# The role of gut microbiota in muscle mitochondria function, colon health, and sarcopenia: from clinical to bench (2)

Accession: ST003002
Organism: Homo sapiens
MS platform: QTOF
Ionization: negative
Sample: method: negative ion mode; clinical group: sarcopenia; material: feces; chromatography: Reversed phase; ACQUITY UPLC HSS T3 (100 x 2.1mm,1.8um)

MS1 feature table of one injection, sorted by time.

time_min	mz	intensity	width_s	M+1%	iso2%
0.84	487.164	6.2e2	3	-	-
0.84	94.030	6.2e2	4	-	-
0.84	455.140	6.2e2	2	-	-
0.84	303.119	6.2e2	4	-	-
0.84	449.129	6.1e2	2	-	-
0.84	145.051	6.1e2	3	-	-
0.84	508.176	6.0e2	2	-	-
0.84	353.109	6.0e2	3	-	-
0.84	452.139	5.9e2	3	-	-
0.84	225.008	5.7e2	3	-	-
0.84	545.171	5.5e2	3	-	-
0.84	356.147	5.3e2	2	-	-
0.84	415.144	5.2e2	2	-	-
0.84	419.127	5.2e2	2	-	-
0.84	302.135	5.1e2	3	-	-
0.84	253.088	4.8e2	3	-	-
0.84	279.071	4.8e2	3	-	-
0.84	256.059	4.8e2	3	-	-
0.84	236.079	4.7e2	2	-	-
0.84	248.077	4.7e2	2	-	-
0.84	385.133	4.6e2	3	-	-
0.84	300.120	4.4e2	2	-	-
0.84	169.051	4.3e2	3	-	-
0.84	232.083	4.2e2	3	-	-
0.84	213.041	4.1e2	4	-	-
0.84	497.152	4.1e2	2	-	-
0.84	526.179	4.1e2	2	-	-
0.84	163.026	4.0e2	2	-	-
0.84	145.014	3.9e2	2	-	-
0.84	108.046	3.5e2	3	-	-
0.84	351.056	2.8e2	2	-	-
0.84	124.041	2.5e2	2	-	-
0.85	228.098	1.1e3	4	-	-
0.85	80.966	1.1e3	4	-	-
0.85	167.022	1.0e3	2	-	-
0.85	339.093	1.0e3	4	-	-
0.85	335.097	9.3e2	3	-	-
0.85	115.040	9.2e2	5	-	-
0.85	99.045	8.8e2	8	-	-
0.85	261.061	8.6e2	4	-	-
0.85	307.102	8.6e2	3	-	-
0.85	87.045	8.5e2	4	-	-
0.85	201.042	7.8e2	3	-	-
0.85	217.038	7.8e2	3	-	-
0.85	341.064	7.6e2	3	-	-
0.85	319.103	7.5e2	2	-	-
0.85	521.127	7.3e2	3	-	-
0.85	301.067	7.0e2	3	-	-
0.85	111.046	6.8e2	4	-	-
0.85	321.082	6.7e2	4	-	-
0.85	377.108	6.6e2	3	-	-
0.85	467.140	6.4e2	3	-	-
0.85	247.046	6.2e2	4	-	-
0.85	395.119	5.9e2	3	-	-
0.85	205.036	5.9e2	3	-	-
0.85	435.125	5.6e2	3	-	-
0.85	204.086	5.5e2	3	-	-
0.85	125.060	5.5e2	2	-	-
0.85	409.098	5.4e2	4	-	-
0.85	276.077	5.4e2	2	-	-
0.85	437.132	5.3e2	2	-	-
0.85	329.088	5.1e2	3	-	-
0.85	265.055	5.0e2	2	-	-
0.85	187.027	4.5e2	2	-	-
0.85	411.116	4.5e2	3	-	-
0.85	337.112	4.4e2	2	-	-
0.85	129.056	4.3e2	6	-	-
0.85	363.092	4.3e2	2	-	-
0.85	381.104	3.7e2	2	-	-
0.85	405.111	3.7e2	2	-	-
0.85	123.045	3.6e2	3	-	-
0.85	93.035	3.4e2	3	-	-
0.85	141.056	3.4e2	2	-	-
0.85	332.082	3.1e2	4	-	-
0.85	351.092	2.8e2	3	-	-
0.86	170.046	9.1e2	3	-	-
0.86	247.082	8.8e2	4	-	-
0.86	160.062	8.6e2	5	-	-
0.86	186.043	7.5e2	10	-	-
0.86	227.058	6.7e2	5	-	-
0.86	167.035	5.8e2	10	-	-
0.86	142.051	5.7e2	16	-	-
0.86	152.986	5.6e2	2	-	-
0.86	269.043	5.2e2	5	-	-
0.86	157.051	5.2e2	15	-	-
0.86	109.030	5.0e2	4	-	-
0.86	269.067	5.0e2	3	-	-
0.86	379.084	4.6e2	6	-	-
0.86	345.087	3.9e2	3	-	-
0.86	171.031	3.7e2	3	-	-
0.86	195.033	3.7e2	2	-	-
0.86	285.064	3.5e2	3	-	-
0.86	83.051	3.2e2	2	-	-
0.87	100.077	1.0e3	2	-	-
0.87	111.009	9.6e2	7	-	-
0.87	344.084	8.0e2	4	-	-
0.87	243.087	6.6e2	1	-	-
0.87	279.039	6.4e2	5	-	-
0.87	368.083	6.3e2	2	-	-
0.87	437.091	5.0e2	4	-	-
0.87	404.106	4.9e2	6	-	-
0.87	126.057	4.2e2	5	-	-
0.88	285.107	4.8e2	4	-	-
0.89	108.020	5.4e2	6	-	-
0.89	173.013	4.9e2	5	-	-
0.89	192.959	4.2e2	3	-	-
0.89	981.015	3.2e2	13	-	-
0.89	221.025	2.8e2	2	-	-
0.90	219.977	8.1e2	5	-	-
0.90	291.988	5.9e2	12	-	-
0.90	179.015	3.1e2	3	-	-
0.91	169.018	8.7e2	4	-	-
0.91	276.033	4.7e2	4	-	-
0.92	186.077	4.8e2	8	-	-
0.92	113.036	4.3e2	4	-	-
0.93	184.064	9.4e2	2	-	-
0.93	201.957	3.0e2	3	-	-
0.94	82.954	2.8e2	8	-	-
0.94	393.893	2.7e2	5	-	-
0.95	194.928	5.8e2	13	-	-
0.95	97.960	4.2e2	3	-	-
0.95	143.865	3.6e2	2	-	-
0.95	94.030	3.4e2	2	-	-
0.95	178.951	2.7e2	4	-	-
0.96	227.115	9.2e2	3	-	-
0.96	141.868	5.0e2	4	-	-
0.96	125.874	4.4e2	3	-	-
0.96	160.842	4.0e2	2	-	-
0.96	303.071	2.5e2	4	-	-
0.97	306.057	2.6e2	4	-	-
0.97	165.913	2.5e2	4	-	-
0.98	355.209	7.3e2	3	-	-
0.98	157.061	6.6e2	5	-	-
0.98	299.135	3.8e2	3	-	-
0.98	384.933	2.6e2	2	-	-
1.00	95.062	8.1e2	3	-	-
1.00	130.944	4.6e2	11	-	-
1.00	103.040	2.8e2	3	-	-
1.00	111.046	2.7e2	4	-	-
1.01	241.071	4.8e2	4	-	-
1.01	187.061	3.6e2	7	-	-
1.02	113.061	4.5e2	4	-	-
1.02	83.051	3.9e2	4	-	-
1.02	174.991	3.3e2	2	-	-
1.03	184.066	9.9e2	7	-	-
1.03	186.077	3.9e2	5	-	-
1.03	244.043	3.5e2	2	-	-
1.04	179.014	3.6e2	3	-	-
1.05	165.912	3.0e2	3	-	-
1.06	103.921	3.5e2	5	-	-
1.08	203.104	7.8e2	3	-	-
1.08	116.929	5.7e2	19	-	-
1.08	122.894	3.4e2	2	-	-
1.09	164.837	1.2e3	1	-	-
1.09	255.822	1.0e3	2	-	-
1.09	257.819	9.4e2	2	-	-
1.09	143.865	8.2e2	3	-	-
1.09	125.874	7.7e2	2	-	-
1.09	230.114	6.4e2	2	-	-
1.10	187.109	1.0e3	3	-	-
1.10	244.130	7.3e2	3	-	-
1.10	378.917	3.8e2	44	-	-
1.10	393.893	3.2e2	5	-	-
1.11	269.044	3.6e2	7	-	-
1.11	384.934	3.4e2	6	-	-
1.12	376.135	1.0e3	2	-	-
1.12	350.119	1.0e3	2	-	-
1.12	217.119	8.8e2	3	-	-
1.12	173.093	6.8e2	2	-	-
1.12	328.088	6.7e2	3	-	-
1.12	548.146	6.4e2	3	-	-
1.12	326.073	6.3e2	4	-	-
1.12	127.040	5.8e2	4	-	-
1.12	191.019	5.6e2	8	-	-
1.12	370.098	5.5e2	2	-	-
1.12	387.224	5.4e2	2	-	-
1.12	88.989	5.3e2	5	-	-
1.12	229.119	5.2e2	2	-	-
1.12	344.085	5.1e2	2	-	-
1.12	521.127	5.1e2	3	-	-
1.12	183.052	5.0e2	2	-	-
1.12	340.088	4.7e2	2	-	-
1.12	256.093	4.5e2	2	-	-
1.12	221.067	4.1e2	4	-	-
1.12	258.108	4.1e2	2	-	-
1.12	260.077	3.8e2	2	-	-
1.12	71.015	3.6e2	3	-	-
1.12	80.965	3.4e2	5	-	-
1.12	301.069	3.2e2	7	-	-
1.12	262.085	3.2e2	2	-	-
1.13	100.077	1.1e3	2	-	-
1.13	125.025	1.1e3	4	-	-
1.13	170.046	1.0e3	2	-	-
1.13	263.077	1.0e3	3	-	-
1.13	82.954	9.6e2	4	-	-
1.13	231.051	9.5e2	3	-	-
1.13	92.026	9.4e2	2	-	-
1.13	229.072	9.1e2	6	-	-
1.13	203.056	8.9e2	8	-	-
1.13	189.041	8.2e2	2	-	-
1.13	235.081	7.9e2	3	-	-
1.13	277.092	7.8e2	3	-	-
1.13	373.163	7.5e2	3	-	-
1.13	341.065	7.4e2	3	-	-
1.13	257.068	7.0e2	4	-	-
1.13	115.041	6.5e2	9	-	-
1.13	150.042	6.4e2	2	-	-
1.13	299.135	6.1e2	3	-	-
1.13	259.083	6.1e2	10	-	-
1.13	289.094	6.1e2	2	-	-
1.13	415.172	5.8e2	2	-	-
1.13	261.061	5.6e2	3	-	-
1.13	485.149	5.5e2	2	-	-
1.13	247.082	5.4e2	7	-	-
1.13	530.135	5.3e2	5	-	-
1.13	219.051	5.0e2	3	-	-
1.13	435.126	5.0e2	3	-	-
1.13	359.098	5.0e2	3	-	-
1.13	97.961	4.9e2	13	-	-
1.13	316.152	4.9e2	2	-	-
1.13	449.130	4.8e2	3	-	-
1.13	230.067	4.6e2	9	-	-
1.13	300.119	4.6e2	5	-	-
1.13	214.072	4.5e2	5	-	-
1.13	467.141	4.4e2	2	-	-
1.13	293.087	4.4e2	2	-	-
1.13	421.065	4.3e2	2	-	-
1.13	249.061	4.3e2	5	-	-
1.13	321.082	4.3e2	2	-	-
1.13	303.071	4.2e2	15	-	-
1.13	139.006	4.0e2	7	-	-
1.13	317.089	3.9e2	3	-	-
1.13	109.030	3.9e2	2	-	-
1.13	174.988	3.8e2	4	-	-
1.13	456.171	3.5e2	2	-	-
1.13	377.108	3.5e2	3	-	-
1.13	503.115	3.2e2	2	-	-
1.13	347.145	2.9e2	2	-	-
1.13	287.076	1.1e3	7	-	-
1.13	201.041	6.4e2	3	-	-
1.13	272.081	6.1e2	5	-	-
1.13	216.055	5.7e2	5	-	-
1.13	155.035	5.5e2	13	-	-
1.13	341.030	4.8e2	2	-	-
1.13	339.092	4.5e2	2	-	-
1.13	139.041	4.3e2	2	-	-
1.13	307.103	4.2e2	3	-	-
1.13	163.040	4.0e2	2	-	-
1.13	329.089	3.9e2	2	-	-
1.13	114.055	3.4e2	3	-	-
1.14	292.103	1.0e3	3	-	-
1.14	110.025	6.9e2	3	-	-
1.14	374.157	6.2e2	2	-	-
1.14	357.054	5.5e2	2	-	-
1.14	111.046	5.0e2	7	-	-
1.14	191.002	4.7e2	4	-	-
1.14	301.095	4.2e2	3	-	-
1.14	260.022	4.2e2	11	-	-
1.14	99.045	4.1e2	3	-	-
1.14	273.060	3.9e2	3	-	-
1.14	319.065	3.6e2	3	-	-
1.15	169.018	5.9e2	5	-	-
1.16	317.094	3.5e2	2	-	-
1.16	206.996	3.5e2	2	-	-
1.16	412.113	3.5e2	4	-	-
1.17	201.087	9.4e2	2	-	-
1.17	285.928	5.8e2	3	-	-
1.17	403.134	5.7e2	3	-	-
1.17	271.129	3.4e2	5	-	-
1.17	332.021	3.3e2	3	-	-
1.17	365.110	3.2e2	4	-	-
1.18	165.042	7.1e2	5	-	-
1.18	283.931	6.9e2	4	-	-
1.18	319.908	5.1e2	5	-	-
1.18	413.203	4.2e2	2	-	-
1.18	173.082	4.0e2	2	-	-
1.18	301.973	8.4e2	3	-	-
1.18	314.087	8.4e2	3	-	-
1.18	244.045	7.0e2	3	-	-
1.18	372.050	5.7e2	2	-	-
1.18	321.904	4.5e2	4	-	-
1.18	341.121	4.4e2	2	-	-
1.18	217.026	4.0e2	3	-	-
1.18	95.051	3.7e2	2	-	-
1.18	289.094	3.5e2	3	-	-
1.19	83.051	1.1e3	3	-	-
1.19	279.015	5.7e2	2	-	-
1.19	142.051	5.0e2	9	-	-
1.19	99.045	3.6e2	2	-	-
1.19	412.059	2.8e2	4	-	-
1.20	113.036	1.2e3	3	-	-
1.20	184.062	1.0e3	3	-	-
1.20	186.077	6.0e2	6	-	-
1.20	246.063	4.2e2	2	-	-
1.20	404.090	3.4e2	2	-	-
1.21	288.076	3.9e2	5	-	-
1.21	174.077	3.9e2	2	-	-
1.21	359.097	3.1e2	6	-	-
1.22	119.035	2.8e2	6	-	-
1.23	116.018	6.1e2	5	-	-
1.23	265.078	5.1e2	2	-	-
1.24	94.030	7.6e2	5	-	-
1.24	164.058	7.1e2	4	-	-
1.24	120.039	5.4e2	3	-	-
1.24	206.022	4.7e2	3	-	-
1.24	296.007	4.4e2	2	-	-
1.24	261.055	4.0e2	2	-	-
1.25	204.087	9.9e2	4	-	-
1.25	285.880	5.0e2	4	-	-
1.25	291.988	5.0e2	98	-	-
1.25	240.994	4.9e2	4	-	-
1.25	221.987	4.3e2	3	-	-
1.25	73.030	3.4e2	3	-	-
1.26	277.860	1.1e3	4	-	-
1.26	127.871	1.0e3	19	-	-
1.26	279.857	8.7e2	4	-	-
1.26	197.068	5.6e2	12	-	-
1.26	316.150	5.1e2	4	-	-
1.26	238.072	4.9e2	11	-	-
1.27	243.882	7.6e2	5	-	-
1.27	325.941	3.8e2	2	-	-
1.27	983.992	2.5e2	3	-	-
1.28	241.884	1.1e3	5	-	-
1.28	285.108	7.2e2	5	-	-
1.29	150.042	9.1e2	5	-	-
1.29	225.063	9.0e2	4	-	-
1.29	330.069	7.2e2	3	-	-
1.29	303.050	6.3e2	4	-	-
1.29	254.069	5.6e2	7	-	-
1.30	142.051	3.7e2	4	-	-
1.31	283.068	8.1e2	3	-	-
1.31	227.904	4.2e2	14	-	-
1.31	318.060	4.0e2	4	-	-
1.32	345.080	4.8e2	3	-	-
1.32	165.042	3.0e2	3	-	-
1.33	380.053	4.6e2	2	-	-
1.33	201.124	4.0e2	3	-	-
1.33	147.067	5.6e2	9	-	-
1.33	289.093	3.1e2	3	-	-
1.34	129.056	3.5e2	9	-	-
1.36	121.923	3.1e2	4	-	-
1.37	145.050	3.7e2	4	-	-
1.37	113.036	2.6e2	3	-	-
1.38	373.172	3.4e2	6	-	-
1.38	197.033	5.1e2	4	-	-
1.39	259.816	6.3e2	31	-	-
1.40	103.040	8.4e2	11	-	-
1.40	201.835	3.7e2	9	-	-
1.41	243.896	3.4e2	13	-	-
1.41	210.900	3.3e2	11	-	-
1.41	101.025	2.9e2	5	-	-
1.42	177.845	4.9e2	26	-	-
1.43	194.928	9.1e2	25	-	-
1.43	144.067	4.7e2	4	-	-
1.43	180.831	3.3e2	7	-	-
1.44	176.837	1.1e3	32	-	-
1.44	114.056	6.6e2	8	-	-
1.44	125.035	6.3e2	5	-	-
1.44	158.082	2.9e2	3	-	-
1.44	186.856	2.8e2	5	-	-
1.44	203.887	2.7e2	4	-	-
1.44	514.892	2.6e2	5	-	-
1.45	251.078	9.3e2	6	-	-
1.45	215.140	7.3e2	6	-	-
1.45	115.040	5.5e2	9	-	-
1.45	393.893	3.8e2	23	-	-
1.45	124.891	3.6e2	21	-	-
1.45	102.056	3.2e2	5	-	-
1.45	220.846	2.4e2	4	-	-
1.46	283.930	7.9e2	9	-	-
1.46	254.067	5.1e2	21	-	-
1.46	203.075	4.4e2	3	-	-
1.47	279.015	4.0e2	7	-	-
1.47	241.070	3.7e2	8	-	-
1.48	280.028	9.8e2	8	-	-
1.48	201.802	5.7e2	32	-	-
1.48	323.902	4.1e2	6	-	-
1.48	135.031	3.4e2	6	-	-
1.48	232.975	2.8e2	3	-	-
1.48	196.048	1.2e3	5	-	-
1.48	113.061	5.0e2	6	-	-
1.48	266.089	4.8e2	4	-	-
1.49	468.150	5.9e2	6	-	-
1.49	59.015	3.8e2	20	-	-
1.49	110.985	3.3e2	13	-	-
1.49	83.051	3.3e2	6	-	-
1.49	189.858	3.1e2	13	-	-
1.50	495.168	1.1e3	5	34	-
1.50	201.889	5.4e2	24	-	-
1.50	153.042	4.1e2	8	-	-
1.50	256.082	3.4e2	3	-	-
1.51	255.135	6.5e2	5	-	-
1.51	211.071	6.1e2	8	-	-
1.52	145.051	4.8e2	10	-	-
1.52	197.903	2.9e2	8	-	-
1.53	277.904	4.9e2	4	-	-
1.53	201.834	3.8e2	3	-	-
1.54	253.860	1.1e3	5	-	-
1.54	239.931	1.0e3	5	-	-
1.54	251.863	9.5e2	6	-	-
